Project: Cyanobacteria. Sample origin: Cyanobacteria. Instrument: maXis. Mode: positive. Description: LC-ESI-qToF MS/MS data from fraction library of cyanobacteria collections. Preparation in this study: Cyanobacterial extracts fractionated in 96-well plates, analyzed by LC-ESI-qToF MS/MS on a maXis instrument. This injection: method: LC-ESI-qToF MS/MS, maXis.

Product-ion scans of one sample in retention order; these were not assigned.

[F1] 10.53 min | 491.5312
133.062  53.56
155.095  58.33
184.887  45.22
216.924  55.93
218.061  48.78
270.316  54.74
276.784  47.59
306.139  55.93
311.830  58.33
337.224  45.22
349.170  48.78
353.811  53.56
357.169  54.74
366.910  52.37
413.266  41.67
449.088  58.33
449.328  100.00
464.760  45.22
471.791  33.32
488.341  80.96
488.547  42.85
488.833  57.11
489.302  80.96
489.321  54.74
489.509  57.11
489.883  52.37

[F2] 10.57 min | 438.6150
149.132  61.63
163.108  64.35
206.047  60.29
214.244  61.63
242.291  50.69
254.882  56.16
296.082  68.48
298.305  58.91
301.177  60.29
303.249  52.06
371.161  91.81
377.218  58.91
435.484  63.01
436.484  100.00

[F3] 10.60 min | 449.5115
107.959  67.88
193.115  69.63
226.948  82.17
235.131  64.29
252.199  100.00
259.023  58.94
277.133  71.43
315.025  82.17
328.977  62.49
335.254  76.77
338.281  75.02
349.267  82.17
374.164  71.43
385.181  92.86
389.172  75.02
406.326  64.29
447.281  71.43
447.313  46.43
447.366  42.86
447.761  98.20

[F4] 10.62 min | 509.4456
215.782  34.63
226.945  47.71
235.134  34.63
256.265  28.75
270.309  29.41
280.982  35.93
284.327  27.45
306.889  28.10
308.900  52.27
315.212  32.67
362.946  32.01
366.971  25.48
371.153  29.41
372.158  31.37
372.235  33.97
383.232  37.89
396.329  27.45
464.518  32.01
471.798  28.75
472.194  30.07
475.338  34.63
489.809  35.30
493.565  35.30
498.608  30.07
503.329  29.41
506.330  27.45
507.293  26.13
507.325  100.00

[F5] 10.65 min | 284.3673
173.898  60.33
198.862  60.33
210.879  75.82
215.989  96.55
223.097  68.97
236.059  100.00
243.078  63.79
258.187  56.88
282.311  82.73

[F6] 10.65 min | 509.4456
116.128  58.59
209.111  43.65
221.907  40.22
226.949  89.61
235.119  57.47
254.279  48.27
279.839  57.47
294.939  48.27
327.795  43.65
334.304  45.96
345.869  42.50
371.166  41.38
377.099  52.85
381.202  56.31
413.270  41.38
424.149  49.42
443.158  41.38
446.827  63.20
449.392  47.11
469.715  40.22
489.475  45.96
489.797  43.65
490.572  47.11
492.535  39.07
506.571  80.45
507.317  44.81
507.566  100.00
507.883  73.52

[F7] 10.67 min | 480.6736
141.053  41.40
153.070  48.49
164.045  56.55
168.173  48.49
209.108  45.46
227.094  42.44
233.778  49.50
242.285  44.46
254.284  46.47
258.284  50.50
274.150  41.40
279.157  48.49
282.311  75.74
293.336  44.46
299.712  44.46
328.245  43.45
348.893  41.40
361.760  48.49
369.196  42.44
393.348  45.46
411.127  41.40
420.726  44.46
428.285  53.53
437.326  42.44
441.298  100.00
473.695  63.64
477.351  78.76
478.535  71.71

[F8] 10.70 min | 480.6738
133.085  29.46
155.182  39.71
158.964  32.18
187.106  32.18
190.953  31.49
210.893  35.62
226.952  38.34
228.274  32.18
237.192  29.46
242.288  35.62
248.791  30.12
254.282  42.46
280.242  32.18
314.266  29.46
321.903  32.18
325.806  29.46
405.128  32.87
411.238  43.81
411.270  32.87
413.031  34.24
441.297  100.00
442.298  53.41
447.172  28.77
463.325  34.93
464.418  38.34
475.798  33.55
477.269  32.87
478.553  35.62

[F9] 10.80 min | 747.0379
226.950  2.47
693.347  6.67
709.381  100.00
710.384  32.25
711.381  17.79

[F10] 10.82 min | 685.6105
158.962  31.92
172.108  23.95
191.176  19.15
212.967  30.32
219.094  25.55
226.953  20.23
235.128  19.69
264.977  22.88
269.008  23.40
274.836  19.15
286.334  23.40
294.932  24.47
324.173  28.74
326.877  21.82
344.236  27.14
404.939  28.74
410.854  21.28
432.918  19.15
470.807  21.82
496.313  22.35
522.593  24.47
614.339  29.79
616.571  21.82
619.430  20.75
682.083  23.40
682.592  26.60
683.427  100.00
683.752  27.67

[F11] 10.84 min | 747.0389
693.349  3.02
709.379  100.00
710.385  29.71
711.379  21.92
712.392  2.33

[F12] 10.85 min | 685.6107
158.964  43.11
226.950  61.67
230.924  29.35
244.927  31.75
252.869  26.34
262.931  31.75
296.106  28.16
302.830  35.93
317.931  26.94
362.923  49.71
423.166  36.53
423.964  29.95
430.912  42.51
452.260  26.34
481.112  26.94
510.573  26.34
524.268  26.94
540.904  28.76
585.644  28.76
587.003  29.95
605.764  28.76
616.561  41.32
651.397  29.95
669.694  27.56
675.639  36.53
682.410  26.34
682.618  28.76
683.431  100.00

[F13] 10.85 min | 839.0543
129.141  6.66
129.984  6.22
134.833  6.95
158.961  12.88
173.091  6.66
185.020  7.24
216.999  6.51
226.949  100.00
226.976  12.73
250.876  6.80
294.926  6.66
362.926  15.92
386.245  6.51
430.910  15.20
478.867  6.80
494.555  7.67
498.910  7.09
566.893  15.77
567.890  17.80
583.249  6.51
584.258  6.37
634.882  14.90
635.905  7.81
702.870  15.05
702.970  8.25
703.883  8.11
706.017  6.51
770.853  9.99

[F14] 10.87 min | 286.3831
94.914  2.76
109.099  3.06
116.113  4.10
127.148  3.20
131.077  2.91
166.839  4.32
175.948  2.91
176.894  2.83
209.771  2.91
217.885  2.76
220.942  2.91
220.992  2.68
222.907  3.43
228.178  3.73
231.048  2.83
245.878  3.95
253.094  3.28
260.253  3.06
261.890  3.28
284.294  100.00

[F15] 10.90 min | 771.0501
134.953  8.37
158.964  9.56
168.070  9.36
220.097  8.76
226.950  100.00
227.949  8.37
235.131  9.36
283.311  10.16
362.926  41.43
363.925  8.37
391.861  10.56
417.186  10.56
426.286  8.17
430.913  17.13
446.305  8.37
494.573  8.56
498.893  13.55
499.903  8.17
500.867  8.17
555.335  8.97
571.520  8.97
584.850  9.76
634.440  8.37
634.874  12.35
634.946  9.76
636.883  12.15
702.863  22.31
768.588  9.16

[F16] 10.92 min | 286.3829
128.144  15.04
156.175  16.34
215.081  13.08
215.881  13.08
216.976  15.04
221.095  11.77
246.877  12.09
268.291  12.74
284.213  14.05
284.295  100.00
284.329  23.20
284.703  11.77

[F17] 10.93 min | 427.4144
79.876  6.34
109.097  4.76
158.964  15.52
190.901  4.76
193.079  4.30
226.952  100.00
227.943  4.42
244.990  3.96
249.140  6.23
284.814  4.30
336.326  4.53
357.153  18.35
358.140  4.30
362.919  7.36
363.089  4.64
384.320  5.32
384.359  4.53
385.173  5.44
385.225  4.08
395.312  4.42
409.388  4.19
424.484  4.19
425.223  4.30
425.287  17.90
425.352  5.55
425.391  5.32
425.449  4.42
425.490  11.55

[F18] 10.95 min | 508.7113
125.086  46.59
174.132  34.75
226.957  37.28
248.133  41.51
257.302  38.14
306.889  65.23
328.066  30.50
369.388  29.66
371.166  25.43
393.301  33.89
406.359  42.37
438.264  48.32
439.148  100.00
441.184  34.75
441.301  32.20
442.284  32.20
443.498  33.05
453.789  50.86
461.182  30.50
468.182  38.14
469.334  55.09
479.291  39.00
504.312  33.05
505.376  31.36
506.335  33.05
506.535  32.20
506.564  61.86
506.612  30.50

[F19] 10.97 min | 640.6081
185.112  43.39
214.145  44.28
216.923  36.29
226.949  100.00
228.951  38.97
262.261  38.97
282.281  32.76
283.259  36.29
311.287  41.60
349.223  44.28
362.925  48.70
368.819  32.76
369.820  33.64
371.161  74.37
403.300  38.97
419.385  35.42
432.368  36.29
439.138  37.18
457.293  35.42
487.322  41.60
515.816  48.70
533.765  40.71
600.609  39.82
609.645  54.90
617.917  40.71
637.553  46.03
638.674  36.29
638.965  40.71

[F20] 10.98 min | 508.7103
107.966  29.37
158.960  22.50
175.951  28.74
226.259  26.23
226.949  100.00
242.933  28.74
256.254  26.23
306.892  36.22
307.897  28.12
310.819  24.37
331.270  27.48
371.161  29.37
395.823  23.11
422.226  22.50
439.156  28.12
440.165  28.74
442.288  26.23
443.305  26.23
466.509  29.37
467.197  23.75
469.375  27.48
469.789  23.11
470.333  23.11
474.311  29.37
490.554  28.74
506.508  23.75
506.562  45.00
506.912  28.12

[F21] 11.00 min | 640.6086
90.978  47.35
174.156  35.97
193.044  35.97
226.957  100.00
243.170  38.58
265.133  35.07
284.272  48.22
300.802  40.34
312.308  35.07
350.809  36.84
351.036  37.71
354.804  35.97
356.358  39.47
357.098  44.73
363.936  41.21
366.903  35.97
369.274  57.88
371.173  42.97
375.182  39.47
430.909  40.34
437.872  38.58
438.755  35.97
546.715  35.97
612.936  54.35
629.942  42.10
638.393  38.58
638.481  64.88
638.684  43.84

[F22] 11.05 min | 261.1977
171.102  62.71
181.119  59.30
182.081  69.47
188.981  94.94
259.023  64.41
259.083  64.41
259.108  67.82
259.281  100.00

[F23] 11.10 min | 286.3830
125.135  26.74
172.100  28.65
188.815  22.29
207.096  31.84
220.942  25.48
222.990  25.48
284.295  52.85
284.328  100.00

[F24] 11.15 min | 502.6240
145.990  35.97
168.027  42.99
184.888  67.55
185.890  35.97
219.178  40.35
226.950  63.15
227.953  30.69
235.164  35.97
245.189  34.21
252.879  33.33
303.284  35.09
306.216  42.11
317.116  32.45
318.868  36.83
320.864  33.33
371.157  32.45
388.839  38.59
437.160  42.11
437.235  34.21
439.163  42.99
456.842  31.57
463.347  30.69
471.257  50.88
472.847  33.33
483.372  35.97
486.404  32.45
499.546  30.69
500.523  100.00

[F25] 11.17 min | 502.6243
135.907  41.69
156.135  42.72
158.964  47.95
164.943  43.77
184.883  39.59
219.171  62.51
223.041  45.85
226.948  100.00
227.954  42.72
228.954  45.85
237.116  56.26
252.872  80.25
270.322  53.13
302.191  44.82
320.338  40.64
320.859  91.69
346.833  48.97
362.946  45.85
368.952  41.69
391.362  39.59
405.208  41.69
429.902  45.85
437.231  47.95
485.338  40.64
499.320  76.05
499.404  46.90
500.303  40.64
500.521  93.79

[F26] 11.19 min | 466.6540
111.114  98.59
128.956  63.37
218.064  50.71
228.223  59.13
242.284  52.12
265.976  56.31
283.027  49.29
309.302  60.54
424.444  53.53
463.316  63.37
464.457  45.06
464.525  100.00

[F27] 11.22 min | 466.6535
124.079  65.31
135.057  55.56
215.256  66.68
226.950  100.00
242.247  76.38
243.295  51.40
253.867  50.00
258.280  62.52
270.087  56.93
284.817  61.10
293.172  56.93
332.829  50.00
338.827  54.19
353.802  73.64
363.264  56.93
366.049  91.67
405.304  51.40
419.009  56.93
430.925  51.40
463.788  51.40
464.268  62.52
464.375  50.00
464.520  94.46

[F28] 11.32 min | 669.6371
146.115  11.86
158.963  33.95
213.040  14.28
226.950  100.00
232.909  12.40
235.134  12.40
243.171  13.74
272.210  18.32
283.262  16.71
294.943  11.86
312.300  21.29
332.829  13.74
335.182  15.37
341.194  11.86
347.163  18.87
362.923  27.23
363.935  19.94
430.917  18.87
474.238  14.01
494.561  14.01
503.513  11.86
537.916  11.86
602.742  16.97
634.898  13.48
666.622  12.13
666.856  13.21
666.980  13.74
667.475  16.71

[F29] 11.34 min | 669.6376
158.962  34.61
177.114  27.40
198.955  21.64
219.230  27.40
226.950  100.00
228.954  25.97
242.920  22.60
265.966  20.20
272.194  28.36
284.264  21.64
294.936  22.12
301.178  22.60
312.299  24.03
320.074  24.52
338.930  20.68
340.672  21.64
362.927  30.76
365.239  21.64
385.230  22.12
430.913  97.14
474.324  24.03
498.901  35.58
599.357  20.68
601.429  20.20
640.455  21.15
645.420  28.85
666.979  30.76
667.997  24.52

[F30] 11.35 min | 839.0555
158.897  8.64
222.981  8.06
226.950  100.00
282.278  9.63
294.932  21.80
303.146  10.22
311.261  10.22
362.923  33.01
401.030  8.45
425.741  11.20
430.913  29.08
494.565  13.95
498.913  13.76
515.229  9.82
548.475  8.64
564.993  8.84
566.890  38.11
567.883  22.01
583.239  16.50
606.818  8.25
669.464  9.04
702.866  27.91
703.859  9.04
742.601  8.25
770.857  12.77
835.504  14.73
836.649  9.04
837.545  12.38

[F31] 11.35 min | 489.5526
158.962  79.99
180.133  43.33
186.996  53.34
200.947  46.66
216.919  27.77
226.951  32.23
237.156  50.00
243.938  51.12
261.054  45.54
270.313  39.99
277.177  45.54
283.959  44.45
291.125  47.79
352.899  44.45
358.155  41.12
366.907  45.54
379.929  53.34
387.036  51.12
444.937  42.21
449.392  48.88
449.451  38.87
460.273  43.33
463.797  43.33
486.495  37.78
487.345  100.00
487.418  59.98
487.497  53.34
487.871  58.88

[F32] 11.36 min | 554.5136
174.939  4.55
216.924  10.52
226.945  4.25
235.061  4.55
282.309  6.77
310.360  5.06
403.092  4.65
420.891  5.16
430.913  4.45
439.255  4.65
441.222  12.84
460.230  4.65
464.518  7.18
492.551  5.36
493.547  6.27
497.188  4.35
497.278  100.00
498.282  33.06
506.491  4.85
506.858  4.55
515.008  5.16
551.349  7.08
551.394  6.37
551.576  5.46
551.627  14.16
552.045  5.97
552.369  5.06
552.608  5.66

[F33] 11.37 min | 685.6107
184.888  48.39
200.954  70.95
226.950  60.22
236.139  60.22
237.106  44.09
263.089  41.93
270.313  54.82
334.945  44.09
362.946  41.93
372.189  44.09
383.245  44.09
388.841  46.24
432.227  43.00
432.910  46.24
446.991  50.54
477.362  50.54
482.921  41.93
507.794  50.54
541.901  61.31
567.481  46.24
577.450  59.13
601.458  49.46
621.418  44.09
622.500  51.61
646.911  52.70
680.905  43.00
682.469  45.15
683.431  100.00

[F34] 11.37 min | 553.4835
158.964  4.34
216.927  5.54
226.952  7.39
254.280  4.53
256.301  4.62
293.247  4.71
318.936  4.34
325.174  4.25
352.899  7.57
441.212  19.02
454.091  6.28
464.522  4.25
465.246  4.16
475.469  3.97
492.551  6.56
497.281  100.00
498.281  34.81
499.281  7.29
550.473  4.34
550.541  4.34
550.628  16.53
550.704  5.17
551.361  13.29
551.405  6.93
551.490  4.06
551.552  8.77
551.585  5.63
551.634  15.78

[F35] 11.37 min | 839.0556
123.114  9.19
158.964  9.64
175.940  7.83
226.949  100.00
227.955  8.28
272.190  6.63
294.940  9.94
311.135  7.53
341.120  7.23
361.776  7.98
362.924  26.95
364.935  6.77
430.913  14.76
498.908  14.31
558.572  6.32
566.886  29.37
567.893  13.26
569.336  6.63
576.432  6.63
583.250  11.60
584.255  8.73
634.877  13.40
702.861  19.27
703.860  6.63
741.040  6.63
770.844  14.16
837.489  7.38
837.550  9.79

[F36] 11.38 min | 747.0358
117.091  9.02
217.103  11.22
226.951  23.85
242.920  16.64
263.123  10.82
270.977  8.42
301.710  9.22
320.861  14.43
379.914  15.03
430.919  14.62
435.983  9.22
447.905  10.62
479.225  10.42
480.511  10.22
494.560  17.83
495.573  24.65
496.568  23.85
555.862  8.82
563.351  9.42
589.229  12.83
693.353  9.02
709.380  100.00
710.384  26.25
711.380  12.43
744.561  14.62
744.656  11.62
744.711  18.24
744.821  8.62

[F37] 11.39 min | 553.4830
111.114  3.91
226.949  11.87
254.140  4.34
254.280  3.69
338.348  3.76
352.890  4.27
421.229  3.55
441.222  4.41
454.494  3.98
455.368  4.70
481.986  3.69
492.548  10.13
493.547  3.62
497.279  100.00
498.283  41.67
499.283  7.89
514.660  3.91
516.562  3.69
518.862  3.55
550.455  9.05
550.539  4.70
550.626  18.09
550.725  5.86
550.820  3.98
551.353  10.71
551.426  12.30
551.633  16.86
551.837  5.64

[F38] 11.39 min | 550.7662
155.932  9.23
200.947  8.56
226.948  10.14
260.119  8.78
270.306  8.33
276.878  8.11
281.907  10.36
282.311  8.78
308.309  11.71
338.380  9.01
362.919  9.01
363.165  8.56
408.455  10.14
441.216  25.44
453.485  15.09
490.529  8.78
492.549  20.50
497.274  100.00
498.005  9.01
498.282  15.77
515.536  10.36
520.522  13.73
526.609  9.46
535.551  9.01
547.406  16.66
547.585  8.56
547.846  11.04
548.573  12.39

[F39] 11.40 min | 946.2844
226.953  10.41
242.934  7.10
334.970  7.60
343.015  8.10
371.153  7.10
375.139  7.77
416.151  7.60
430.908  14.21
456.830  7.44
464.521  6.77
465.207  6.61
466.516  6.61
494.565  100.00
495.566  18.68
496.574  6.77
501.087  10.25
503.231  8.92
503.263  10.91
522.589  6.77
534.248  6.77
548.237  8.76
602.239  7.28
624.771  7.77
632.999  7.28
645.495  7.93
673.831  7.77
744.836  7.10
943.512  7.44

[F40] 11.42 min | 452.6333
100.073  60.01
111.079  60.01
184.893  80.04
192.185  53.77
193.088  67.53
200.203  84.98
203.990  58.74
210.111  82.51
214.259  65.02
216.923  56.24
228.235  100.00
237.091  60.01
250.877  61.25
256.262  91.26
257.280  73.77
283.734  52.50
320.858  56.24
362.942  82.51
374.111  53.77
419.752  69.99
424.346  61.25
449.335  94.99
449.395  96.26
449.485  50.00
450.246  93.80
450.365  88.79
450.490  55.01
450.952  52.50

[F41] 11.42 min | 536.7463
184.890  45.84
200.952  83.35
213.078  43.75
226.953  43.75
228.226  41.67
256.263  45.84
261.144  41.67
265.966  48.94
266.970  43.75
270.309  80.24
273.798  41.67
278.805  45.84
282.277  72.90
284.289  98.94
284.828  57.30
286.304  52.08
323.036  40.61
336.915  78.12
362.919  90.61
409.183  53.14
453.783  100.00
470.786  43.75
474.463  41.67
478.559  47.92
494.370  48.94
499.373  52.08
534.340  46.86
535.205  44.78

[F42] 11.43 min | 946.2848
146.115  5.94
146.994  5.68
158.963  15.66
207.097  5.94
226.952  20.84
386.985  6.57
425.724  6.82
430.851  5.55
430.908  10.48
438.501  8.08
438.538  5.55
449.342  5.55
494.563  100.00
495.278  7.57
495.567  51.27
496.570  16.66
498.893  8.21
503.243  6.57
528.442  6.06
609.876  5.68
616.231  5.68
782.810  5.68
806.146  6.19
828.759  6.44
876.831  5.81
878.600  5.68
884.789  8.08
941.639  5.68

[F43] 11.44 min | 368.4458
100.071  5.09
154.843  3.47
161.906  4.52
184.887  4.44
193.807  3.79
222.744  3.55
252.871  5.41
278.832  3.55
282.314  100.00
283.319  15.91
284.320  5.57
285.295  3.79
299.319  4.20
301.203  5.73
308.330  17.36
309.335  5.81
310.331  4.12
312.320  3.88
324.327  4.68
325.321  5.41
326.341  61.43
327.346  12.27
328.341  3.55
339.266  4.60
344.775  3.71
354.898  4.12
366.213  3.71
366.373  3.55

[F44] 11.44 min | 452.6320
174.949  35.17
187.183  33.34
200.199  42.60
207.151  42.60
211.073  44.46
216.926  38.89
219.840  38.89
226.950  33.34
228.109  34.27
228.230  100.00
229.129  54.61
242.247  41.67
256.256  35.17
256.301  34.27
257.184  49.07
259.016  38.89
284.305  36.10
317.169  34.27
319.131  39.81
320.900  40.74
371.161  54.61
372.169  41.67
385.180  55.54
392.295  36.10
394.225  42.60
449.352  70.34
450.350  37.03
450.403  40.74

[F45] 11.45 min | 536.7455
184.885  50.70
201.861  54.80
226.951  94.50
253.870  64.40
254.279  53.44
256.266  56.16
259.134  52.05
265.957  67.12
284.289  80.86
334.344  52.05
336.808  54.80
343.819  61.66
371.176  67.12
403.991  52.05
449.211  61.66
453.787  56.16
469.318  83.58
471.790  71.26
489.815  52.05
495.370  52.05
509.544  60.26
518.589  63.01
520.595  52.05
531.818  52.05
533.841  78.08
534.373  57.55
534.412  69.87
534.585  100.00

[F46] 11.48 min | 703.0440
90.978  7.21
158.965  17.55
206.136  7.37
226.953  82.91
227.953  13.17
265.970  10.03
294.936  13.01
362.925  45.00
363.925  10.50
430.831  9.25
430.916  100.00
431.917  26.17
432.671  7.84
469.305  10.82
494.561  26.49
497.011  8.15
498.900  37.45
566.828  7.37
566.889  35.74
567.903  13.32
607.393  10.03
634.885  12.23
669.962  11.60
698.992  13.01
699.495  9.56
699.736  9.56
700.556  8.94
701.398  25.71

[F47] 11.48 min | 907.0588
80.027  10.16
106.943  9.96
158.963  12.40
226.952  100.00
231.182  9.96
232.913  9.75
241.173  9.55
294.941  20.94
333.214  12.40
345.015  10.36
362.925  31.91
368.387  10.16
369.373  9.15
430.910  27.44
452.489  14.03
522.617  9.55
566.891  23.17
575.268  10.16
583.257  14.43
595.452  9.55
602.323  10.36
634.880  32.93
702.874  30.69
770.857  23.17
838.841  9.55
839.492  27.64
840.496  26.64
904.569  13.42

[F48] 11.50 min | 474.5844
65.969  36.09
133.085  35.17
158.965  45.37
200.951  60.17
207.140  34.25
226.952  37.96
236.029  45.37
268.944  41.67
269.959  37.96
276.931  33.33
299.289  32.40
319.125  34.25
341.164  37.04
344.428  46.29
345.219  42.59
434.224  36.09
434.282  33.33
456.354  34.25
456.396  59.25
471.332  32.40
471.371  28.69
472.332  66.67
472.491  100.00

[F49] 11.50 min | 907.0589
158.967  24.62
226.952  100.00
227.948  9.55
282.007  7.54
337.020  7.87
362.925  19.09
363.932  12.56
364.988  8.21
430.918  10.05
452.516  12.90
453.476  7.87
482.069  7.87
498.907  13.23
519.492  7.70
538.225  7.54
566.890  18.59
575.265  8.88
627.250  8.04
634.876  20.43
702.866  32.67
703.857  8.04
770.855  9.38
835.681  7.70
839.486  14.23
840.487  7.70
873.123  8.54
903.559  10.89
905.537  9.72

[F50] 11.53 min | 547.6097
158.960  57.50
226.950  43.66
272.962  24.88
275.122  25.97
281.295  24.32
343.126  26.53
344.922  24.88
362.308  23.22
417.231  23.76
430.941  25.41
448.868  34.26
460.416  24.88
466.529  29.29
469.335  32.60
490.527  24.32
492.546  37.59
498.296  24.32
503.234  22.66
503.770  22.66
508.156  24.32
513.747  25.97
529.987  25.41
544.514  37.59
545.361  100.00
545.450  42.54
545.531  35.38
545.548  37.59
545.575  56.92

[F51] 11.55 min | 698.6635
158.962  13.49
226.951  100.00
228.951  7.61
273.890  6.74
294.939  6.57
304.127  7.09
343.328  6.92
345.122  6.74
362.931  21.97
362.995  9.00
404.912  7.44
405.303  7.09
425.227  6.74
430.913  51.56
450.164  7.09
469.284  8.31
477.544  6.74
520.539  6.92
538.602  7.79
566.884  39.11
573.111  6.92
635.438  7.27
662.407  8.48
669.956  9.52
694.827  6.74
695.457  7.27
695.991  9.00
698.669  6.74
